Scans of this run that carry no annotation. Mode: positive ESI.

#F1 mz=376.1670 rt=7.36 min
143.068   5, 190.043   9, 215.093   100, 216.092   13, 216.100   6, 263.052   8, 263.061   24, 264.061   9, 264.070   12, 265.069   5, 288.077   7, 293.827   6, 294.836   7, 359.230   5

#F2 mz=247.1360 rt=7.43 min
103.042   6, 107.060   14, 107.066   8, 124.084   51, 124.090   100, 138.928   6, 144.915   10, 148.082   7, 149.098   14, 155.084   6, 165.904   5, 207.034   5

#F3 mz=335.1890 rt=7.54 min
91.052   32, 165.047   100, 180.992   45, 207.061   61, 207.105   68, 212.827   33, 219.123   47, 221.121   47, 230.141   45, 231.109   38, 274.992   33, 277.173   89, 295.052   38, 321.107   56

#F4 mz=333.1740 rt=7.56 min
106.995   39, 131.081   34, 164.115   39, 165.053   58, 191.016   79, 200.848   34, 209.080   32, 217.050   45, 233.020   42, 247.098   31, 251.141   100, 259.086   44, 292.124   39, 315.231   34

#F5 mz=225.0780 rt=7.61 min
71.944   6, 91.051   8, 92.056   12, 94.885   6, 95.035   6, 98.961   37, 99.969   12, 101.953   100, 115.065   13, 142.966   12, 144.999   7, 184.043   12, 185.017   16, 196.109   7

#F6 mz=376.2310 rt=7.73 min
135.047   10, 209.131   55, 210.148   9, 275.178   13, 292.201   58, 292.221   10, 293.186   100, 293.204   16, 293.217   14, 302.184   95, 302.200   58, 303.189   25, 358.246   18, 358.262   14

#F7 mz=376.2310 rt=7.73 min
209.129   26, 210.116   6, 215.100   10, 216.097   5, 218.129   10, 275.176   7, 292.201   42, 292.222   7, 293.188   51, 293.218   5, 294.192   8, 302.187   100, 303.188   17, 358.250   8

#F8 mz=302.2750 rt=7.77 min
70.066   20, 88.076   26, 88.083   11, 102.091   24, 102.101   8, 105.008   4, 106.085   31, 106.091   34, 184.955   5, 187.087   5, 258.282   20, 284.294   100, 285.300   6, 285.307   3

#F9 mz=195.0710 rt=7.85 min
77.034   7, 77.041   9, 92.045   4, 93.035   18, 93.075   7, 95.051   100, 96.050   6, 110.972   4, 113.961   4, 121.029   71, 122.031   9, 139.038   6, 149.058   4, 149.065   8

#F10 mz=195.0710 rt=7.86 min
77.039   39, 93.037   4, 93.977   6, 95.049   91, 96.052   9, 121.028   100, 122.030   10, 122.036   4, 136.051   5, 138.963   4, 139.042   5, 149.054   7, 149.064   10, 150.064   4

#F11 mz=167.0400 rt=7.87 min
77.038   41, 78.042   3, 84.958   58, 84.964   100, 93.033   15, 95.046   14, 95.051   10, 95.057   4, 108.954   3, 121.027   48, 121.034   22, 122.898   3, 124.093   4, 149.063   3

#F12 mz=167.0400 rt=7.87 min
65.040   6, 77.038   43, 77.044   26, 78.058   5, 84.962   100, 93.034   5, 95.046   12, 95.053   9, 95.058   6, 96.052   5, 121.020   14, 121.030   35, 122.034   9, 123.087   16

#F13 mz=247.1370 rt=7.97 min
83.061   9, 107.057   5, 122.046   5, 124.088   100, 125.023   7, 125.096   12, 147.030   5, 148.089   10, 162.133   20, 163.063   5, 164.984   6, 203.100   7, 206.193   6, 212.966   5

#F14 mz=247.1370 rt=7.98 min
93.072   4, 111.076   5, 116.063   7, 117.963   5, 124.089   100, 124.991   4, 129.074   5, 146.893   6, 148.086   15, 149.050   5, 162.073   5, 165.032   6, 165.109   13, 167.152   8

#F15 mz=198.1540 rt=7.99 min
69.032   20, 69.036   6, 72.990   5, 86.060   100, 86.067   36, 87.064   8, 91.052   11, 98.959   6, 109.102   9, 110.067   12, 115.969   13, 116.983   39, 116.989   9, 117.034   10

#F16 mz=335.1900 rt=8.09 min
151.138   37, 179.074   100, 180.061   30, 193.066   30, 205.085   31, 211.137   28, 231.965   31, 236.031   40, 237.173   33, 248.196   30, 275.198   30, 277.110   30, 280.178   30, 295.178   33

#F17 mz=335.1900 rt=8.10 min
114.103   63, 167.029   33, 179.068   94, 180.074   39, 191.031   26, 205.161   25, 212.918   100, 230.148   26, 233.059   26, 235.174   29, 253.115   51, 277.181   64, 294.126   37, 317.213   34

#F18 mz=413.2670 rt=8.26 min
97.106   68, 177.059   44, 181.111   44, 183.038   49, 194.019   61, 229.048   76, 235.131   95, 249.137   51, 270.978   44, 278.194   100, 285.085   46, 326.039   49, 374.251   56, 399.244   78

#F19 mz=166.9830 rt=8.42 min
81.068   4, 84.958   49, 84.964   100, 109.079   6, 121.029   8, 121.035   17, 121.096   5, 125.076   7, 127.054   4

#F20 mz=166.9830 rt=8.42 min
66.027   4, 77.041   5, 84.920   6, 84.957   86, 84.962   100, 123.013   5, 127.054   10, 139.053   9

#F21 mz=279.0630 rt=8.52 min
173.053   2, 201.047   100, 202.051   6

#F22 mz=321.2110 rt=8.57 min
116.067   36, 165.038   50, 169.031   44, 169.895   30, 182.121   38, 203.172   100, 221.018   98, 235.096   36, 240.120   30, 247.197   67, 257.043   36, 261.197   55, 265.035   48, 281.143   58

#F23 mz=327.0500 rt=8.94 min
77.041   26, 141.068   17, 152.064   100, 153.068   45, 153.077   76, 215.016   18, 215.029   86, 216.034   24, 228.092   29, 229.113   27, 233.042   66, 251.046   75, 286.103   28, 287.169   18

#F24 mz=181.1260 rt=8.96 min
55.935   7, 57.935   10, 70.990   5, 77.038   5, 79.050   6, 84.945   6, 97.098   6, 98.957   18, 98.965   100, 99.975   20, 107.085   16, 121.099   6, 124.075   6, 139.987   5

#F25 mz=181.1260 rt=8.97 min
57.937   17, 59.030   5, 81.075   5, 97.101   5, 97.965   5, 98.939   11, 98.962   100, 100.964   5, 121.103   5, 139.116   5, 140.069   6, 154.084   5, 166.070   5, 167.077   6

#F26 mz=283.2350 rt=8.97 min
67.053   6, 71.086   6, 79.057   6, 81.078   9, 121.065   6, 134.095   7, 136.935   7, 139.045   11, 159.049   6, 172.865   7, 176.150   7, 240.169   6, 243.138   100, 265.243   6

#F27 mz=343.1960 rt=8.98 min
95.090   50, 113.046   62, 145.037   45, 157.033   52, 165.092   48, 176.950   45, 177.047   43, 199.868   95, 215.863   100, 257.143   45, 285.231   57, 298.191   50, 302.067   48, 336.877   48

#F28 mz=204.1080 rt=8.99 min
107.063   4, 123.047   4, 146.105   5, 147.110   4, 148.082   4, 162.129   4, 174.090   29, 174.099   13, 188.103   30, 188.111   58, 188.125   7, 189.115   100, 190.131   15, 196.974   3

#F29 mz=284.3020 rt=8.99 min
67.047   27, 71.051   29, 121.057   41, 145.096   29, 155.095   35, 169.015   45, 197.061   44, 203.043   56, 206.973   37, 207.119   29, 243.085   31, 243.097   28, 243.138   100, 244.142   56

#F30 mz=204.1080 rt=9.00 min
57.070   6, 91.060   7, 100.969   5, 105.059   8, 107.053   4, 119.090   5, 120.084   9, 161.090   7, 174.092   38, 174.104   17, 188.108   100, 189.114   54, 189.127   14, 190.120   7

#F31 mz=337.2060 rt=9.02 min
107.049   23, 109.032   25, 123.047   16, 136.051   20, 149.056   26, 149.065   14, 221.115   16, 235.123   18, 249.149   100, 249.184   18, 263.162   45, 264.167   25, 277.182   42, 291.196   16

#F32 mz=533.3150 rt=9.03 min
80.982   2, 98.985   100, 155.048   33, 211.110   40, 267.175   9, 268.167   3, 268.186   2

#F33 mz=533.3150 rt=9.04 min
80.961   4, 82.954   5, 98.983   99, 98.988   100, 155.048   74, 156.055   7, 156.062   10, 211.110   79, 211.244   4, 212.116   15, 267.146   5, 267.173   29, 268.185   7, 359.795   3

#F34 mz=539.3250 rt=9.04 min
104.987   5, 104.993   4, 105.002   2, 161.054   7, 217.115   12, 217.124   17, 272.941   3, 273.184   100, 274.185   6, 289.167   2, 347.108   3, 414.050   4, 445.191   3, 499.025   4

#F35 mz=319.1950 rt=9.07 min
127.062   100, 151.042   38, 151.923   38, 154.032   35, 178.915   37, 201.052   62, 237.126   40, 239.155   37, 259.231   46, 259.878   73, 278.102   50, 279.091   60, 279.195   37, 316.192   58

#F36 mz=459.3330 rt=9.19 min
131.049   35, 259.005   24, 281.084   27, 282.117   24, 282.144   24, 335.141   26, 373.978   25, 386.899   25, 399.187   26, 419.143   24, 459.334   100

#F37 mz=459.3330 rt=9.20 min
144.938   23, 172.967   23, 239.097   27, 289.132   85, 292.828   23, 317.193   50, 331.147   23, 335.195   57, 361.101   31, 391.971   57, 441.271   38, 441.338   23, 451.918   26, 459.332   100

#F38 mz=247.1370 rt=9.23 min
66.033   15, 83.060   6, 103.057   8, 107.047   6, 107.056   6, 122.873   5, 124.088   100, 125.091   5, 145.101   5, 163.072   7, 164.917   6, 189.127   18, 192.085   6, 232.058   6

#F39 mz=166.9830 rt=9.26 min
63.965   5, 78.047   7, 84.958   100, 84.964   52

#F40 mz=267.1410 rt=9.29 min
69.071   6, 80.972   14, 80.978   8, 95.087   5, 98.979   30, 98.988   100, 107.083   6, 115.059   6, 125.025   5, 139.011   6, 207.099   6, 209.018   9, 221.197   5, 226.057   5

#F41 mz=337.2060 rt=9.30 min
122.032   14, 125.016   17, 125.024   28, 149.057   14, 179.108   14, 207.099   100, 207.135   25, 221.120   38, 235.132   24, 235.164   15, 249.148   14, 249.185   14, 263.165   19, 291.202   34

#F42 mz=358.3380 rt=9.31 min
69.068   10, 88.078   22, 88.082   6, 106.081   21, 106.090   26, 175.119   7, 256.878   14, 258.962   6, 272.094   8, 272.160   10, 340.360   100, 341.355   11, 341.378   7, 342.368   6

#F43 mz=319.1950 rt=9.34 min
100.074   36, 101.082   45, 122.111   36, 123.065   36, 161.131   30, 164.873   63, 168.094   27, 172.086   27, 194.857   30, 196.033   30, 201.892   27, 212.153   48, 279.093   100, 279.153   40

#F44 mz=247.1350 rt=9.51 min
58.066   6, 83.068   6, 105.070   5, 106.081   8, 107.083   6, 119.087   6, 124.089   100, 125.086   14, 142.076   5, 148.084   21, 148.093   8, 165.083   5, 183.089   7, 241.894   5

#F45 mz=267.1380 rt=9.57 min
67.050   7, 98.981   27, 98.989   100, 109.069   6, 111.046   6, 117.070   7, 135.127   9, 139.008   10, 147.120   14, 156.891   6, 157.893   9, 165.096   10, 204.182   6, 209.097   16

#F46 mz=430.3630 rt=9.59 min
125.990   2, 166.009   3, 170.011   2, 217.062   3, 234.155   3, 305.157   3, 311.296   100, 312.299   36, 328.223   14, 369.784   2

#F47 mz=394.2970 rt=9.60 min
143.004   82, 157.018   53, 169.019   100, 189.055   47, 192.121   58, 225.042   53, 253.269   66, 279.174   68, 291.836   61, 295.141   55, 305.269   47, 335.136   61, 349.235   71, 353.073   89

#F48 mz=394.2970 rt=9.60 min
159.010   64, 205.092   71, 232.966   100, 240.134   89, 243.083   64, 244.870   79, 265.977   71, 271.173   93, 290.839   71, 302.178   71, 348.258   96, 353.104   64, 386.827   68

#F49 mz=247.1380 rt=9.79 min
80.952   6, 107.064   13, 109.101   7, 124.086   100, 124.098   21, 125.089   5, 130.067   9, 131.090   5, 137.910   6, 142.991   6, 148.079   10, 149.114   6, 175.124   7, 191.002   6

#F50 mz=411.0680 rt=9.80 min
91.050   43, 126.968   30, 185.021   32, 225.031   37, 256.893   29, 261.168   30, 278.073   38, 289.139   100, 299.046   30, 315.143   33, 321.145   52, 347.234   33, 371.149   38, 377.166   35

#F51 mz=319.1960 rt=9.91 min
71.089   22, 107.091   32, 147.068   30, 149.066   23, 149.976   24, 155.086   100, 163.081   27, 194.885   41, 201.046   32, 213.116   28, 232.973   26, 235.189   27, 261.128   24, 279.092   28

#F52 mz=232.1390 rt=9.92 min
70.985   5, 106.077   5, 109.029   5, 118.066   17, 132.081   6, 133.088   10, 158.154   7, 160.077   27, 161.083   100, 162.085   6, 174.118   6, 174.135   9, 191.171   5, 218.125   6

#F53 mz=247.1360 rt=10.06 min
55.056   5, 81.075   7, 82.998   5, 83.062   6, 114.984   4, 124.084   34, 124.090   100, 148.088   26, 159.098   9, 160.005   6, 160.972   6, 165.032   8, 165.116   8, 191.128   7

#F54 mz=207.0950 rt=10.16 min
83.064   4, 83.945   4, 84.959   100, 84.966   36, 97.953   6, 98.962   4, 98.969   8, 121.029   4, 124.090   5, 124.965   3, 124.974   7, 124.998   3, 148.090   11, 148.103   7

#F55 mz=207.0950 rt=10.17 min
83.060   6, 84.960   100, 97.954   2, 98.961   2, 107.054   2, 124.084   7, 124.094   5, 124.964   4, 125.993   2, 148.089   11, 165.115   11

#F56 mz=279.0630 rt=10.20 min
173.052   2, 201.046   100, 202.051   11

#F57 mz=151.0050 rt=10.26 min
69.993   40, 69.997   80, 80.056   11, 80.061   6, 84.951   5, 97.957   15, 98.961   12, 106.066   5, 107.070   4, 108.083   5, 115.965   4, 115.971   5, 124.966   100, 134.045   4

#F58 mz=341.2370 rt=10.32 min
97.103   45, 109.021   15, 161.013   15, 179.105   15, 181.875   23, 213.126   21, 263.162   16, 301.069   86, 301.082   100, 324.207   17

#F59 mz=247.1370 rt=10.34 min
66.030   5, 83.060   12, 107.058   8, 107.086   4, 124.089   100, 133.093   4, 136.935   5, 148.089   20, 164.924   4, 199.035   5, 215.053   4

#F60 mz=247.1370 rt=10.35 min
91.058   6, 104.035   7, 107.046   6, 109.059   4, 118.948   5, 118.957   5, 124.086   100, 132.079   4, 147.081   17, 148.081   4, 149.091   5, 165.022   13, 165.028   14, 177.092   9

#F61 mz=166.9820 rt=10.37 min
78.044   5, 81.070   9, 84.953   13, 84.960   100, 93.065   5, 99.086   5, 99.967   7, 125.093   20

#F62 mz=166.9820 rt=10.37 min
67.936   4, 79.059   13, 84.962   100, 84.970   45, 93.076   9, 103.054   11, 122.093   4

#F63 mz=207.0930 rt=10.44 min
83.062   18, 83.067   5, 84.958   100, 84.963   84, 97.953   14, 98.962   15, 98.969   14, 124.089   17, 124.096   7, 124.963   7, 124.971   9, 125.991   11, 148.084   26, 165.111   11

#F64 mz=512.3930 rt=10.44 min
89.059   25, 133.088   100, 134.098   18, 151.084   6, 151.098   8, 177.109   8, 177.123   9, 196.936   6, 239.155   6, 304.993   6, 327.201   9, 327.215   14, 370.732   6, 422.247   8

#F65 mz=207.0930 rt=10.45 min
83.060   12, 84.960   100, 97.964   3, 98.954   4, 98.960   5, 98.965   4, 121.035   4, 124.085   17, 124.967   24, 125.092   5, 125.103   3, 126.961   4, 148.089   24, 151.050   4

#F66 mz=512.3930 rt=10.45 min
87.045   7, 89.056   11, 89.063   36, 133.088   100, 151.097   6, 177.117   7, 210.086   6, 261.871   6, 283.177   13, 325.188   7, 327.200   55, 347.121   10, 370.717   6, 389.756   6

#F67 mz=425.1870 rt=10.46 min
133.088   12, 139.015   13, 207.059   16, 213.981   29, 214.923   12, 239.147   12, 277.950   14, 281.134   84, 282.154   30, 288.943   13, 309.136   20, 327.147   19, 365.193   100, 365.207   26

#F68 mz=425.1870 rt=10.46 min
89.063   7, 147.083   11, 169.057   8, 200.991   6, 207.060   13, 250.867   6, 281.134   20, 282.139   8, 365.196   100, 366.183   10, 366.197   15, 369.161   8, 383.204   6, 389.029   7

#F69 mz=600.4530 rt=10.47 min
89.053   13, 89.059   15, 131.072   9, 133.088   100, 177.108   7, 177.118   19, 200.950   6, 265.163   6, 309.206   5, 411.044   7, 415.256   22, 496.247   6, 501.318   6, 508.906   6

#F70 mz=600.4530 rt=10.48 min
89.059   21, 133.085   100, 133.093   13, 159.072   9, 175.031   9, 177.117   27, 229.049   10, 232.882   13, 313.983   11, 327.199   14, 407.055   19, 415.249   39, 416.258   24, 431.897   10

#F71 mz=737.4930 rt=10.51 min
307.045   32, 310.254   34, 337.229   36, 415.070   37, 439.287   34, 550.939   32, 588.766   39, 642.215   36, 656.961   100, 673.955   34, 676.456   34, 697.346   63, 698.058   34, 711.324   34

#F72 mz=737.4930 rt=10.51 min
140.078   2, 259.971   2, 466.990   4, 548.714   9, 576.805   3, 602.120   3, 604.809   2, 614.964   6, 616.017   3, 622.619   3, 656.937   3, 670.993   3, 691.955   4, 737.499   100

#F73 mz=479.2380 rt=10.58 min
156.055   55, 157.061   20, 183.088   5, 187.022   6, 317.143   9, 317.154   17, 318.165   100, 319.167   14, 320.175   6, 366.134   9, 367.135   39, 367.160   8, 368.144   8, 397.120   5

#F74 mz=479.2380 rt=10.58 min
156.046   13, 156.055   55, 156.063   17, 157.064   47, 183.093   19, 207.040   10, 317.143   9, 317.153   15, 317.169   14, 318.165   98, 319.164   10, 319.177   11, 320.175   10, 367.143   100

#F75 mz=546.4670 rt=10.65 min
151.149   12, 207.099   8, 209.904   11, 255.944   17, 283.133   12, 291.229   8, 302.060   10, 319.050   9, 361.848   12, 369.354   9, 375.166   9, 465.058   9, 501.301   14, 528.475   100

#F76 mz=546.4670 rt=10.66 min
80.946   39, 112.075   55, 123.119   52, 207.099   41, 258.230   77, 315.306   75, 335.185   45, 336.299   78, 404.971   41, 460.910   70, 528.467   87, 528.481   61, 529.466   66, 529.492   100

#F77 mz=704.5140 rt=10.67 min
81.071   5, 82.951   3, 253.977   3, 282.272   4, 419.761   3, 449.281   3, 563.509   100, 564.491   7, 564.510   19, 564.539   13, 567.381   4, 582.849   4, 600.706   3, 618.997   4

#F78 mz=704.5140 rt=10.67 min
329.204   5, 337.243   4, 394.387   6, 457.778   4, 509.012   4, 563.490   29, 563.507   100, 564.485   4, 564.509   39, 573.080   5, 619.340   4, 660.171   5

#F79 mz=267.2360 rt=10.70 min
73.029   8, 79.055   7, 91.058   12, 95.085   12, 98.986   100, 109.100   7, 109.109   8, 136.921   6, 139.029   7, 145.026   7, 156.861   7, 156.899   12, 185.987   8, 252.176   7

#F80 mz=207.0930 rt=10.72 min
83.059   12, 84.961   100, 85.030   3, 97.957   7, 98.963   24, 105.071   5, 121.033   11, 124.089   17, 124.964   11, 125.971   5, 148.088   48, 161.096   4, 165.122   9, 166.106   9

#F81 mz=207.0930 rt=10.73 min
66.041   4, 83.061   14, 84.054   3, 84.961   100, 97.959   5, 98.960   7, 98.967   5, 108.070   5, 124.089   8, 124.960   5, 124.972   5, 148.088   13, 165.114   6, 172.118   3

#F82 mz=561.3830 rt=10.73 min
90.978   44, 99.989   91, 103.985   53, 198.950   44, 239.851   78, 269.104   40, 283.224   40, 304.817   100, 317.203   40, 334.104   53, 382.811   44, 419.081   51, 439.802   53, 480.134   58

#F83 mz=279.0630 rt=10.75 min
173.052   4, 201.046   100, 202.052   10

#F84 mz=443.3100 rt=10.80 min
82.939   90, 228.129   49, 228.142   44, 244.054   44, 287.081   100, 301.133   49, 305.893   44, 316.827   44, 321.856   59, 338.988   54, 385.199   90

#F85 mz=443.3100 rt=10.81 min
133.062   54, 134.985   61, 147.069   59, 218.200   52, 228.145   71, 257.940   66, 276.113   45, 296.290   39, 327.875   100, 329.002   50, 335.138   43, 360.372   82, 362.853   64, 427.214   43

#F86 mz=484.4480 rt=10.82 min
202.209   5, 226.124   7, 229.244   5, 238.143   5, 241.158   4, 255.232   98, 256.231   4, 256.266   100, 257.256   5, 257.265   11, 259.184   6, 265.047   5, 268.170   7, 283.257   8

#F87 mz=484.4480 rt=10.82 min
86.103   18, 96.081   7, 228.233   14, 255.232   74, 255.240   28, 256.230   9, 256.240   10, 256.261   62, 256.269   100, 257.260   13, 274.281   10, 322.350   7, 381.101   11, 449.217   8

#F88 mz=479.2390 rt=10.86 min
156.053   51, 156.062   26, 157.053   5, 157.063   28, 158.063   5, 180.949   6, 230.919   6, 317.150   21, 318.161   100, 318.173   37, 319.169   20, 367.136   68, 368.139   9, 461.375   5

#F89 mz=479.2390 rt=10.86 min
156.054   40, 156.061   21, 157.058   10, 157.068   6, 205.028   22, 206.039   7, 207.036   5, 255.029   5, 317.157   27, 318.163   100, 319.169   28, 319.181   9, 367.138   34, 368.149   16

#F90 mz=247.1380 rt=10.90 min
82.073   4, 92.061   4, 95.089   6, 107.059   13, 120.949   3, 124.088   100, 148.093   3, 149.092   11, 149.137   3, 163.147   3, 165.121   4, 201.046   4, 206.136   4, 207.033   4

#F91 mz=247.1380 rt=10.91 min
121.104   6, 124.085   100, 124.095   63, 125.086   9, 125.094   7, 125.100   9, 130.057   6, 133.101   6, 148.085   12, 148.093   21, 165.172   10, 166.122   6, 206.139   6, 207.033   10

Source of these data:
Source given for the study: cover crops
Preparation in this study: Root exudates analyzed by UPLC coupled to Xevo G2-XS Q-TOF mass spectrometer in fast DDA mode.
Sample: material: root exudate
Title: CoverCrop RootExudates LCMS/MS DDA
Tags: cover crops
